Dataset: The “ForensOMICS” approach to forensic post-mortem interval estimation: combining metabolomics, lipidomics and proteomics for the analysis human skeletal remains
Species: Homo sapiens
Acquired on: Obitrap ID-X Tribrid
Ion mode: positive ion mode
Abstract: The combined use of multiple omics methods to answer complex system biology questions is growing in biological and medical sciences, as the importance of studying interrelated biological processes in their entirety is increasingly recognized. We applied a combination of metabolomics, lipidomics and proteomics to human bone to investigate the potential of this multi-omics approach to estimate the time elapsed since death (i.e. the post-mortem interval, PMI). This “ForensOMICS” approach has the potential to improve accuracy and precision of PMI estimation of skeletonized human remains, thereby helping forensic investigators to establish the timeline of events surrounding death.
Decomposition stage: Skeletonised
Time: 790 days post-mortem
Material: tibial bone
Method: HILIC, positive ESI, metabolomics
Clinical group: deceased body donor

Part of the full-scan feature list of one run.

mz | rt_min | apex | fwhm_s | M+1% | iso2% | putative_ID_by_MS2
519.041 | 2.06 | 3.4e6 | 4 | 85 | - |
533.717 | 2.06 | 1.5e7 | 4 | 101 | - |
791.558 | 2.07 | 3.6e7 | 5 | 79 | - |
733.516 | 2.07 | 3.0e7 | 5 | 82 | - |
535.334 | 2.07 | 2.2e6 | 4 | 79 | - |
173.460 | 2.07 | 2.0e6 | 3 | - | - |
542.717 | 2.07 | 8.9e5 | 3 | 117 | - |
528.042 | 2.07 | 8.7e5 | 3 | - | - |
675.474 | 2.07 | 6.6e5 | 5 | 77 | - |
772.053 | 2.07 | 6.1e5 | 4 | - | - |
697.430 | 2.07 | 5.6e5 | 5 | 82 | - |
719.444 | 2.07 | 5.5e5 | 3 | 107 | - |
528.376 | 2.07 | 4.1e5 | 3 | 87 | - |
813.571 | 2.08 | 3.4e7 | 3 | 88 | - |
755.529 | 2.08 | 3.4e7 | 3 | 86 | - |
548.392 | 2.08 | 2.6e7 | 3 | 89 | - |
805.573 | 2.08 | 1.1e6 | 4 | 87 | - |
697.488 | 2.08 | 8.4e5 | 5 | 79 | - |
784.563 | 2.08 | 6.2e5 | 5 | - | - |
835.584 | 2.09 | 3.4e7 | 3 | 88 | - |
777.542 | 2.09 | 3.3e7 | 3 | 87 | - |
563.067 | 2.09 | 2.9e7 | 3 | 92 | - |
524.373 | 2.09 | 1.0e7 | 3 | 78 | - |
557.347 | 2.09 | 2.6e6 | 3 | 62 | - |
579.360 | 2.09 | 2.3e6 | 3 | 77 | - |
173.463 | 2.09 | 2.2e6 | 2 | - | - |
226.180 | 2.09 | 2.1e6 | 4 | - | - |
509.698 | 2.09 | 1.9e6 | 5 | 74 | - |
871.612 | 2.09 | 1.1e6 | 2 | 84 | - |
849.599 | 2.09 | 1.1e6 | 3 | 84 | - |
518.698 | 2.09 | 1.1e6 | 3 | - | - |
571.929 | 2.09 | 1.0e6 | 3 | - | - |
827.586 | 2.09 | 1.0e6 | 5 | 104 | - |
719.501 | 2.09 | 9.5e5 | 3 | 93 | - |
684.415 | 2.09 | 7.9e5 | 3 | - | - |
244.190 | 2.09 | 6.8e5 | 3 | - | - |
533.373 | 2.09 | 6.4e5 | 4 | - | - |
741.457 | 2.09 | 4.0e5 | 3 | 98 | - |
510.701 | 2.09 | 4.0e5 | 5 | - | - |
577.742 | 2.10 | 2.2e7 | 3 | 95 | - |
857.597 | 2.10 | 2.1e7 | 3 | 99 | - |
799.555 | 2.10 | 2.1e7 | 3 | 85 | - |
539.048 | 2.10 | 1.4e7 | 3 | 92 | - |
879.610 | 2.10 | 1.2e7 | 4 | 100 | - |
601.373 | 2.10 | 1.6e6 | 4 | 57 | - |
741.514 | 2.10 | 9.2e5 | 3 | 70 | - |
557.391 | 2.10 | 7.7e5 | 3 | - | - |
893.625 | 2.10 | 5.1e5 | 2 | 98 | - |
587.420 | 2.10 | 4.9e5 | 4 | - | - |
592.418 | 2.11 | 1.7e7 | 4 | 98 | - |
821.568 | 2.11 | 1.3e7 | 4 | 83 | - |
553.724 | 2.11 | 1.1e7 | 4 | 88 | - |
728.441 | 2.11 | 5.4e5 | 3 | - | - |
586.742 | 2.12 | 5.3e5 | 3 | 64 | - |
568.399 | 2.13 | 9.8e6 | 4 | 85 | - |
623.385 | 2.13 | 1.3e6 | 4 | 57 | - |
572.401 | 2.13 | 4.0e5 | 3 | - | - |
607.093 | 2.14 | 1.3e7 | 4 | 102 | - |
621.768 | 2.15 | 1.4e7 | 3 | 95 | - |
636.444 | 2.15 | 1.1e7 | 3 | 99 | - |
583.074 | 2.15 | 1.1e7 | 3 | 93 | - |
901.623 | 2.15 | 9.5e6 | 4 | 97 | - |
597.749 | 2.15 | 9.3e6 | 3 | 94 | - |
843.581 | 2.15 | 9.2e6 | 4 | 81 | - |
923.636 | 2.15 | 8.9e6 | 2 | 104 | - |
865.594 | 2.15 | 8.8e6 | 3 | 94 | - |
887.607 | 2.15 | 7.5e6 | 2 | 82 | - |
945.649 | 2.15 | 6.0e6 | 3 | 115 | - |
909.620 | 2.15 | 3.6e6 | 5 | 90 | - |
613.093 | 2.15 | 3.3e6 | 5 | - | - |
967.662 | 2.15 | 2.8e6 | 6 | 61 | - |
645.399 | 2.15 | 1.5e6 | 3 | 54 | - |
969.166 | 2.15 | 1.0e6 | 5 | - | - |
439.277 | 2.15 | 8.9e5 | 3 | 31 | - |
667.412 | 2.15 | 7.9e5 | 3 | 68 | - |
689.425 | 2.15 | 7.4e5 | 3 | 85 | - |
212.164 | 2.15 | 7.3e5 | 3 | - | - |
816.493 | 2.15 | 5.0e5 | 3 | - | - |
772.467 | 2.15 | 4.5e5 | 4 | - | - |
530.039 | 2.15 | 4.4e5 | 4 | - | - |
904.545 | 2.15 | 4.3e5 | 2 | - | - |
860.518 | 2.15 | 4.3e5 | 2 | - | - |
631.109 | 2.15 | 4.0e5 | 3 | - | - |
808.054 | 2.15 | 4.0e5 | 3 | - | - |
915.639 | 2.15 | 3.9e5 | 3 | - | - |
559.055 | 2.15 | 3.9e5 | 2 | 75 | - |
266.195 | 2.15 | 3.9e5 | 2 | - | - |
644.456 | 2.15 | 3.8e5 | 4 | 65 | - |
613.762 | 2.15 | 3.7e5 | 5 | - | - |
608.765 | 2.15 | 3.6e5 | 3 | - | - |
612.425 | 2.16 | 6.1e6 | 5 | 89 | - |
173.460 | 2.16 | 9.6e5 | 2 | - | - |
461.290 | 2.16 | 7.5e5 | 4 | 47 | - |
272.185 | 2.17 | 1.7e6 | 3 | 14 | - | C14H26NO4+
651.119 | 2.18 | 5.2e6 | 5 | 106 | - |
968.163 | 2.18 | 2.6e6 | 6 | - | - |
613.428 | 2.18 | 1.1e6 | 6 | - | - |
505.316 | 2.18 | 6.6e5 | 5 | 49 | - |
483.303 | 2.18 | 6.3e5 | 4 | - | - |
911.125 | 2.18 | 5.9e5 | 4 | - | - |
326.377 | 2.19 | 1.9e7 | 3 | 25 | 3 |
209.138 | 2.19 | 4.8e5 | 5 | - | - |
627.100 | 2.21 | 3.5e6 | 6 | 95 | - |
332.330 | 2.21 | 2.4e6 | 3 | 29 | - |
931.633 | 2.21 | 1.6e6 | 6 | 120 | - |
989.675 | 2.21 | 1.4e6 | 5 | 108 | - |
173.460 | 2.21 | 1.1e6 | 2 | - | - |
340.357 | 2.21 | 3.7e5 | 3 | - | - | C22H46NO+
665.795 | 2.22 | 3.7e6 | 5 | 118 | - |
641.775 | 2.22 | 2.6e6 | 5 | 81 | - |
298.346 | 2.22 | 8.4e5 | 3 | 17 | - | C20H44N+
527.328 | 2.22 | 6.6e5 | 4 | 57 | - |
261.122 | 2.22 | 4.6e5 | 4 | - | - |
304.299 | 2.23 | 6.5e6 | 4 | 21 | - |
953.646 | 2.23 | 1.1e6 | 5 | 105 | - |
680.470 | 2.24 | 2.2e6 | 6 | 101 | - |
975.659 | 2.24 | 6.2e5 | 6 | 105 | - |
549.341 | 2.24 | 4.0e5 | 5 | 58 | - |
242.283 | 2.24 | 3.8e5 | 3 | - | - | C16H36N+
223.153 | 2.25 | 4.0e5 | 5 | - | - |
256.299 | 2.26 | 1.2e6 | 3 | 18 | - | C17H38N+
130.159 | 2.26 | 7.4e5 | 6 | - | - |
656.451 | 2.27 | 1.6e6 | 6 | 119 | - |
695.145 | 2.27 | 1.6e6 | 6 | 131 | - |
126.054 | 2.27 | 6.0e5 | 6 | - | - | C6H8NO2+
976.662 | 2.27 | 4.5e5 | 5 | - | - |
571.354 | 2.27 | 3.7e5 | 3 | 47 | - |
671.126 | 2.28 | 1.2e6 | 6 | 97 | - |
709.821 | 2.28 | 1.1e6 | 6 | 103 | - |
997.672 | 2.28 | 4.4e5 | 5 | 124 | - |
686.136 | 2.32 | 9.4e5 | 6 | 67 | - |
114.091 | 2.32 | 5.2e5 | 6 | - | - | C6H12NO+
685.802 | 2.35 | 1.0e6 | 6 | - | - |
724.496 | 2.35 | 9.7e5 | 6 | 89 | - |
700.477 | 2.35 | 9.2e5 | 5 | 99 | - |
739.172 | 2.35 | 6.2e5 | 5 | 115 | - |
173.460 | 2.35 | 4.1e5 | 2 | - | - |
835.584 | 2.35 | 3.7e5 | 10 | - | - |
753.847 | 2.35 | 3.7e5 | 6 | - | - |
230.247 | 2.38 | 2.0e6 | 3 | 14 | - |
200.237 | 2.38 | 9.6e5 | 3 | 14 | - |
715.153 | 2.38 | 4.3e5 | 5 | 93 | - |
214.252 | 2.38 | 4.3e5 | 3 | 17 | - |
130.159 | 2.47 | 1.1e6 | 20 | - | - |
296.170 | 2.47 | 5.6e5 | 4 | 12 | - | C12H26NO7+
266.138 | 2.54 | 4.4e5 | 5 | 19 | - | C14H20NO4+
198.112 | 2.59 | 6.6e5 | 3 | - | - | C10H16NO3+
335.170 | 2.60 | 9.7e5 | 4 | 18 | - | C16H23N4O4+
833.527 | 2.60 | 9.5e5 | 4 | 86 | - |
144.982 | 2.60 | 8.1e5 | 4 | - | - |
286.139 | 2.60 | 7.4e5 | 4 | 10 | - | C12H20N3O5+
146.980 | 2.60 | 4.0e5 | 3 | - | - |
825.014 | 2.60 | 3.9e5 | 4 | - | - |
840.534 | 2.60 | 3.8e5 | 4 | 86 | - |
256.165 | 2.60 | 3.8e5 | 3 | - | - |
356.352 | 2.61 | 8.2e5 | 4 | - | - | C22H46NO2+
385.379 | 2.61 | 7.0e5 | 4 | 29 | - |
358.367 | 2.61 | 5.4e5 | 3 | 28 | - |
432.279 | 2.63 | 9.4e6 | 3 | 19 | 4 | C18H42NO10+
388.254 | 2.63 | 9.2e6 | 3 | 19 | 3 |
476.305 | 2.63 | 9.2e6 | 3 | 21 | 4 |
520.331 | 2.63 | 7.1e6 | 3 | 24 | 4 | undecaethylene glycol, C22H46O12 [M+NH4]+
344.227 | 2.63 | 6.4e6 | 3 | 14 | 3 |
564.357 | 2.63 | 5.1e6 | 3 | 26 | 5 | C24H54NO13+
283.174 | 2.63 | 4.5e6 | 3 | 14 | 2 |
327.200 | 2.63 | 2.9e6 | 3 | 14 | 3 |
300.201 | 2.63 | 2.4e6 | 3 | 11 | - |
393.209 | 2.63 | 1.6e6 | 2 | 29 | - |
437.235 | 2.63 | 1.4e6 | 2 | 30 | - |
371.227 | 2.63 | 1.3e6 | 3 | 22 | - |
349.183 | 2.63 | 1.3e6 | 3 | 16 | - |
481.261 | 2.63 | 1.2e6 | 2 | 24 | - |
305.156 | 2.63 | 1.0e6 | 3 | 16 | - |
330.336 | 2.63 | 8.4e5 | 4 | 20 | - | C20H44NO2+
261.130 | 2.63 | 8.4e5 | 3 | - | - |
415.254 | 2.63 | 5.7e5 | 4 | 29 | - |
525.287 | 2.63 | 5.1e5 | 2 | - | - |
453.209 | 2.63 | 5.0e5 | 2 | - | - |
682.496 | 2.63 | 4.7e5 | 5 | - | - |
814.072 | 2.63 | 4.1e5 | 3 | - | - |
357.347 | 2.63 | 3.9e5 | 3 | - | - |
569.313 | 2.63 | 3.8e5 | 2 | - | - |
195.122 | 2.64 | 2.7e7 | 3 | 8 | - |
239.148 | 2.64 | 8.1e6 | 3 | 10 | 2 |
217.104 | 2.64 | 4.4e6 | 3 | 8 | - |
608.384 | 2.64 | 3.2e6 | 3 | 32 | 7 |
652.410 | 2.64 | 2.6e6 | 3 | 34 | 8 |
133.085 | 2.64 | 2.1e6 | 3 | 8 | - |
240.180 | 2.64 | 1.6e6 | 3 | 10 | - |
696.436 | 2.64 | 1.5e6 | 3 | 39 | 10 |
177.112 | 2.64 | 1.1e6 | 3 | - | - |
160.169 | 2.64 | 1.0e6 | 3 | - | - | C9H22NO+
284.206 | 2.64 | 4.7e5 | 3 | - | - |
329.315 | 2.64 | 4.6e5 | 3 | 25 | - |
256.175 | 2.64 | 4.1e5 | 3 | - | - |
300.289 | 2.65 | 4.0e6 | 3 | 18 | - |
740.462 | 2.65 | 9.5e5 | 4 | 43 | - |
826.519 | 2.65 | 9.3e5 | 5 | 84 | - |
784.488 | 2.65 | 4.9e5 | 5 | - | - |
379.249 | 2.65 | 4.2e5 | 4 | 47 | - |
818.005 | 2.65 | 3.9e5 | 5 | 79 | - |
290.268 | 2.65 | 3.8e5 | 3 | - | - | C16H36NO3+
401.261 | 2.66 | 7.0e5 | 4 | 57 | - |
146.060 | 2.66 | 3.9e5 | 3 | - | - |
130.159 | 2.68 | 6.0e6 | 4 | 8 | - |
445.287 | 2.68 | 1.4e6 | 3 | 36 | - |
423.275 | 2.68 | 1.2e6 | 4 | 43 | - |
828.515 | 2.68 | 4.0e5 | 4 | 45 | - |
301.284 | 2.68 | 3.9e5 | 2 | 14 | - |
467.300 | 2.69 | 1.3e6 | 4 | 46 | - |
489.313 | 2.69 | 1.2e6 | 4 | 43 | - |
264.131 | 2.69 | 6.3e5 | 4 | - | - | C11H19N3NaO3+
197.128 | 2.69 | 5.2e5 | 4 | - | - |
225.123 | 2.69 | 4.4e5 | 4 | 13 | - | C11H17N2O3+
819.510 | 2.69 | 4.3e5 | 11 | 83 | - |
173.078 | 2.70 | 2.3e6 | 4 | 7 | - |
151.096 | 2.70 | 1.7e6 | 4 | 7 | - |
188.200 | 2.70 | 1.7e6 | 4 | 13 | - | C11H26NO+
126.055 | 2.71 | 5.6e5 | 21 | - | - | C6H8NO2+
511.326 | 2.72 | 1.1e6 | 5 | 58 | - |
533.339 | 2.73 | 1.5e6 | 5 | 48 | - |
555.352 | 2.74 | 1.7e6 | 5 | 60 | - |
577.365 | 2.75 | 2.4e6 | 5 | 49 | - |
643.404 | 2.78 | 5.1e6 | 3 | 58 | - |
621.391 | 2.78 | 4.6e6 | 3 | 57 | - |
665.418 | 2.78 | 3.8e6 | 6 | 69 | - |
599.378 | 2.78 | 3.1e6 | 4 | 67 | - |
494.811 | 2.78 | 5.0e5 | 2 | - | - |
227.175 | 2.79 | 4.4e5 | 5 | 11 | - | C12H23N2O2+
464.299 | 2.81 | 9.3e5 | 5 | 76 | - |
259.164 | 2.81 | 8.6e5 | 5 | 15 | - | C12H23N2O4+
121.039 | 2.82 | 3.1e6 | 4 | 6 | - | C6H5N2O+
709.443 | 2.82 | 3.1e6 | 3 | 70 | - |
687.430 | 2.82 | 2.9e6 | 5 | 75 | - |
139.050 | 2.82 | 1.6e6 | 4 | 6 | - | C6H7N2O2+
478.974 | 2.82 | 1.5e6 | 5 | 79 | - |
731.457 | 2.84 | 2.6e6 | 5 | 70 | - |
753.469 | 2.84 | 2.3e6 | 5 | 73 | - |
493.649 | 2.84 | 1.9e6 | 6 | 78 | - |
228.134 | 2.84 | 4.1e5 | 6 | 17 | - | C10H18N3O3+
508.324 | 2.85 | 2.2e6 | 6 | 12 | - |
537.675 | 2.88 | 3.0e6 | 4 | 79 | - |
523.000 | 2.88 | 2.8e6 | 5 | 83 | - |
552.350 | 2.88 | 2.4e6 | 5 | 91 | - |
797.495 | 2.88 | 2.2e6 | 3 | 70 | - |
775.482 | 2.88 | 2.1e6 | 4 | 77 | - |
508.659 | 2.88 | 1.8e6 | 5 | 54 | - |
819.509 | 2.88 | 1.3e6 | 5 | 83 | - |
204.122 | 2.88 | 4.1e5 | 4 | - | - | C9H18NO4+
567.026 | 2.89 | 1.3e6 | 5 | 91 | - |
253.079 | 2.89 | 7.8e5 | 4 | 12 | - | C9H14N2NaO5+
231.097 | 2.90 | 9.6e5 | 4 | 8 | - | C9H15N2O5+
494.811 | 2.90 | 4.1e5 | 5 | - | - |
581.701 | 2.93 | 1.2e6 | 6 | 88 | - |
596.377 | 2.93 | 1.0e6 | 6 | 85 | - |
841.521 | 2.93 | 8.3e5 | 6 | 83 | - |
863.535 | 2.93 | 6.6e5 | 6 | 86 | - |
885.548 | 2.93 | 4.4e5 | 4 | 98 | - |
130.159 | 2.95 | 3.9e6 | 5 | 8 | - |
611.052 | 2.95 | 6.8e5 | 6 | 87 | - |
625.727 | 2.98 | 5.1e5 | 7 | 105 | - |
640.403 | 3.00 | 3.9e5 | 5 | 92 | - |
214.118 | 3.00 | 4.5e5 | 3 | - | - | C9H16N3O3+
145.097 | 3.02 | 7.9e6 | 4 | 7 | - |
127.086 | 3.02 | 1.2e6 | 4 | 6 | - |
103.086 | 3.02 | 8.6e5 | 4 | 5 | - |
242.211 | 3.02 | 4.5e5 | 5 | 14 | - | C14H28NO2+
167.079 | 3.02 | 4.4e5 | 3 | - | - |
371.327 | 3.04 | 3.8e5 | 5 | 20 | - | C21H43N2O3+
211.107 | 3.10 | 4.7e5 | 4 | - | - |
325.186 | 3.10 | 3.9e5 | 4 | 12 | - | C15H25N4O4+
243.133 | 3.10 | 2.2e6 | 4 | 14 | - |
485.260 | 3.10 | 1.7e6 | 3 | 24 | 3 |
507.241 | 3.11 | 9.9e5 | 3 | 25 | - |
126.055 | 3.11 | 6.7e5 | 6 | - | - | C6H8NO2+
534.311 | 3.12 | 3.8e5 | 4 | 26 | - |
490.285 | 3.13 | 4.6e5 | 5 | 20 | - |
224.100 | 3.13 | 4.2e5 | 4 | - | - |
159.076 | 3.14 | 2.1e6 | 3 | 7 | - | C6H11N2O3+
181.058 | 3.14 | 4.9e5 | 4 | - | - | C6H10N2NaO3+
204.134 | 3.14 | 4.8e5 | 3 | - | - |
446.259 | 3.14 | 4.1e5 | 6 | 22 | - |
402.233 | 3.18 | 5.5e5 | 5 | 17 | - |
302.134 | 3.18 | 3.7e5 | 5 | 12 | - | C12H20N3O6+
358.207 | 3.23 | 4.2e5 | 5 | 18 | - |
197.092 | 3.27 | 1.4e6 | 5 | 10 | - | C9H13N2O3+
169.097 | 3.27 | 7.3e5 | 5 | 8 | - | C8H13N2O2+
236.100 | 3.28 | 2.1e6 | 5 | 9 | - |
214.118 | 3.28 | 1.0e6 | 6 | 12 | - | C9H16N3O3+
126.055 | 3.28 | 8.7e5 | 11 | 9 | - | C6H8NO2+
178.133 | 3.29 | 4.9e5 | 5 | 11 | - |
275.109 | 3.32 | 3.9e5 | 5 | - | - |
343.295 | 3.33 | 7.0e5 | 5 | 22 | - | Lauramidopropyl betaine, C19H39N2O3 [M]+
188.128 | 3.36 | 1.4e6 | 4 | 8 | - |
210.084 | 3.47 | 4.0e5 | 4 | 8 | - |
139.050 | 3.48 | 1.1e6 | 5 | 5 | - | Urocanic acid, C6H6N2O2 [M+H]+
174.123 | 3.60 | 2.2e6 | 4 | 7 | - | C7H16N3O2+
269.128 | 3.64 | 4.1e5 | 5 | 14 | - | C16H17N2O2+
231.133 | 3.65 | 1.2e6 | 5 | 9 | 3 | C10H19N2O4+
253.115 | 3.65 | 4.2e5 | 5 | 10 | - |
174.123 | 3.74 | 6.3e6 | 5 | 8 | 6 | C7H16N3O2+
126.055 | 3.75 | 5.2e5 | 15 | - | - | C6H8NO2+
184.107 | 3.81 | 5.4e5 | 5 | 8 | - | C8H14N3O2+
198.079 | 3.82 | 4.8e5 | 5 | - | - | C6H16NO4S+
142.122 | 3.86 | 3.7e5 | 5 | 10 | - | C8H16NO+
172.108 | 3.93 | 3.8e5 | 5 | - | - | C7H14N3O2+
222.084 | 3.93 | 8.2e5 | 4 | 6 | - |
421.169 | 3.93 | 6.8e5 | 4 | 28 | - |
146.117 | 3.93 | 5.0e5 | 4 | 8 | - | C7H16NO2+
392.190 | 3.93 | 4.2e5 | 9 | 15 | - |
399.187 | 3.93 | 4.0e5 | 6 | 19 | - |
366.175 | 3.93 | 3.7e5 | 5 | 14 | - |
144.080 | 3.96 | 1.2e6 | 5 | 12 | - | C10H10N+
102.102 | 4.03 | 1.2e7 | 4 | 0 | - | C4H12N3+
130.086 | 4.04 | 5.1e6 | 5 | 7 | - | C6H12NO2+
103.106 | 4.04 | 8.0e5 | 4 | - | - |
118.086 | 4.07 | 3.8e5 | 2 | - | - |
160.108 | 4.09 | 1.2e8 | 5 | 6 | - | C6H14N3O2+
101.059 | 4.09 | 1.5e6 | 4 | 5 | - |
659.480 | 4.09 | 1.4e6 | 3 | 64 | - |
615.454 | 4.09 | 1.3e6 | 3 | 32 | - |
130.159 | 4.09 | 1.2e6 | 31 | - | - |
161.105 | 4.09 | 1.2e6 | 5 | 6 | - |
637.467 | 4.09 | 1.1e6 | 3 | 74 | - |
593.441 | 4.09 | 1.1e6 | 7 | 67 | - |
703.506 | 4.09 | 1.1e6 | 3 | 84 | - |
681.493 | 4.09 | 9.9e5 | 8 | 40 | - |
725.519 | 4.09 | 9.6e5 | 3 | 78 | - |
571.428 | 4.09 | 8.2e5 | 8 | 69 | - |
549.415 | 4.09 | 7.9e5 | 3 | 67 | - |
747.533 | 4.09 | 7.8e5 | 3 | 90 | - |
769.545 | 4.09 | 6.8e5 | 6 | 101 | - |
527.402 | 4.09 | 6.6e5 | 3 | 73 | - |
128.081 | 4.09 | 6.6e5 | 4 | - | - | C5H10N3O+
623.451 | 4.09 | 6.3e5 | 3 | 75 | - |
667.477 | 4.09 | 5.9e5 | 3 | 91 | - |
601.940 | 4.09 | 5.9e5 | 3 | 10 | - |
791.558 | 4.09 | 5.9e5 | 3 | 100 | - |
557.412 | 4.09 | 5.5e5 | 3 | 35 | - |
733.517 | 4.09 | 5.2e5 | 3 | 68 | - |
711.503 | 4.09 | 5.1e5 | 3 | 85 | - |
645.966 | 4.09 | 5.1e5 | 3 | 46 | - |
689.992 | 4.09 | 4.9e5 | 3 | 14 | - |
813.571 | 4.09 | 4.7e5 | 3 | 65 | - |
579.425 | 4.09 | 4.5e5 | 10 | 76 | - |
505.389 | 4.09 | 4.3e5 | 3 | 73 | - |
755.529 | 4.09 | 4.0e5 | 3 | 80 | - |
344.227 | 4.09 | 3.8e5 | 3 | 21 | - |
102.102 | 4.10 | 1.1e6 | 2 | - | - | C4H12N3+
173.459 | 4.10 | 3.9e5 | 3 | - | - |
114.055 | 4.10 | 3.7e5 | 5 | - | - | C5H8NO2+
232.154 | 4.13 | 4.4e5 | 7 | 13 | - | CAR 4:0, C11H21NO4 [M+H]+
270.144 | 4.17 | 6.9e5 | 5 | 13 | - | C12H20N3O4+
140.081 | 4.18 | 1.1e6 | 5 | 7 | - |
130.159 | 4.18 | 9.9e5 | 8 | - | - |
160.133 | 4.22 | 6.4e5 | 5 | 8 | - | C8H18NO2+
196.069 | 4.24 | 7.2e5 | 8 | 7 | - |
557.913 | 4.30 | 3.9e5 | 11 | - | - |
126.055 | 4.31 | 5.3e5 | 12 | - | - | C6H8NO2+
222.084 | 4.45 | 7.1e5 | 7 | 8 | - |
126.055 | 4.50 | 5.3e5 | 11 | - | - | C6H8NO2+
293.121 | 4.50 | 4.9e5 | 7 | 13 | - |
181.144 | 4.54 | 4.8e5 | 6 | 10 | - | C9H17N4+
195.160 | 4.59 | 3.8e5 | 7 | 13 | - |
127.097 | 4.69 | 1.4e6 | 5 | 5 | - | C5H11N4+
238.079 | 4.70 | 6.5e5 | 5 | 8 | - |
293.121 | 4.76 | 6.5e5 | 7 | 15 | - |
254.113 | 4.77 | 6.3e5 | 6 | 10 | - | C11H16N3O4+
492.244 | 4.77 | 4.0e5 | 6 | 25 | - |
112.086 | 4.80 | 1.1e6 | 9 | 6 | - |
136.061 | 4.82 | 4.5e5 | 6 | 6 | - | C5H6N5+
329.181 | 4.85 | 1.2e6 | 6 | 15 | 3 | C14H25N4O5+
128.081 | 4.88 | 2.5e6 | 5 | 6 | 1 | C5H10N3O+
158.153 | 4.91 | 4.4e5 | 5 | 7 | - |
184.063 | 4.95 | 2.0e7 | 5 | 5 | 4 | C5H14NO4S+
287.163 | 4.95 | 1.3e6 | 4 | 9 | 4 |
130.159 | 4.95 | 1.2e6 | 16 | - | - |
572.157 | 4.95 | 9.3e5 | 4 | 19 | 15 |
242.116 | 4.95 | 7.1e5 | 5 | 6 | - |
389.102 | 4.95 | 6.5e5 | 5 | 11 | 8 |
104.107 | 4.95 | 5.4e5 | 3 | 7 | - | C5H14NO+
206.045 | 4.96 | 1.0e6 | 8 | 6 | 4 |
126.054 | 5.01 | 4.5e5 | 19 | - | - | C6H8NO2+
492.244 | 5.08 | 1.9e6 | 6 | 24 | 4 |
137.045 | 5.11 | 1.5e6 | 6 | 6 | - |
114.066 | 5.23 | 8.5e5 | 6 | 4 | - | C4H8N3O+
174.123 | 5.23 | 3.9e5 | 6 | 8 | - | C7H16N3O2+
160.133 | 5.27 | 2.1e6 | 6 | 8 | - | C8H18NO2+
130.159 | 5.27 | 1.2e6 | 5 | - | - |
105.110 | 5.42 | 6.8e5 | 2 | - | - |
104.107 | 5.46 | 2.8e7 | 5 | 0 | - |
105.110 | 5.46 | 1.6e6 | 4 | 2 | - |
173.461 | 5.46 | 4.4e5 | 4 | - | - |
364.159 | 5.46 | 4.2e5 | 5 | 14 | - |
268.103 | 5.46 | 4.2e5 | 6 | 8 | - |
130.159 | 5.68 | 1.3e6 | 27 | - | - |
689.992 | 5.68 | 5.0e5 | 12 | - | - |
813.571 | 5.68 | 4.7e5 | 4 | - | - |
660.483 | 5.68 | 4.1e5 | 22 | - | - |
156.076 | 5.69 | 6.3e5 | 6 | - | - | C6H10N3O2+
